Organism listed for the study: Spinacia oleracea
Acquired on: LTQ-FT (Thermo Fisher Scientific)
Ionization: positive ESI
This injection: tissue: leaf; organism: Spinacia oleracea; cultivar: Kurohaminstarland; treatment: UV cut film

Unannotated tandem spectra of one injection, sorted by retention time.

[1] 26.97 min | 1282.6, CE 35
973.5:100

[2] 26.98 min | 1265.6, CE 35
835.4:100

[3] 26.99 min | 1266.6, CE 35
1072.7:100 1074.5:36 1164.6:32

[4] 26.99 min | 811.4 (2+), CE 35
666.1:24 679.8:36 680.5:41 722.6:18 727.7:5 736.6:100 737.5:17 787.8:8 788.5:10 793.5:7 994.4:5 1065.4:9 1066.4:6 1164.5:20 1165.5:12 1166.5:4 1221.5:11 1222.5:7 1223.5:3

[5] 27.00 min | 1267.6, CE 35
662.3:51 845.0:100 1135.4:69

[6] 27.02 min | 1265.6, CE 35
729.4:100 905.3:38

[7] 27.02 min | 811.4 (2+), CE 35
666.0:22 666.9:5 679.7:34 680.4:44 722.4:14 723.2:6 727.7:7 736.6:100 737.4:16 788.1:18 792.8:4 793.4:5 794.1:4 994.3:6 1065.4:9 1066.4:7 1164.4:20 1165.5:15 1166.5:4 1221.5:11 1222.4:10

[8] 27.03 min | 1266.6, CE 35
569.0:73 608.2:45 912.5:100

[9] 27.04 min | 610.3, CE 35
174.2:3 195.1:17 224.3:4 236.2:10 362.2:3 365.2:13 366.3:4 368.1:12 397.2:100 398.3:23 436.1:13 448.2:97 449.3:22 577.2:23 578.3:8

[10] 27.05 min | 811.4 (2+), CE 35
666.1:29 667.0:7 680.1:87 681.0:17 722.6:20 723.4:6 727.8:7 736.2:62 736.9:100 788.2:18 788.9:7 793.2:12 794.0:6 994.4:7 1065.3:12 1066.4:10 1164.4:22 1165.4:19 1166.5:7 1221.5:12 1222.5:11 1223.6:4

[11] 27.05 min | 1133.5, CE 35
552.9:70 629.9:29 682.4:20 779.2:29 971.2:30 991.9:100 1076.3:35 1087.9:15

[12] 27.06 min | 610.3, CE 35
174.1:3 195.1:18 224.2:3 236.1:10 365.2:13 366.2:5 368.2:9 397.2:100 398.2:27 413.3:3 434.2:3 436.1:15 448.1:99 449.2:25 577.2:22 578.3:9
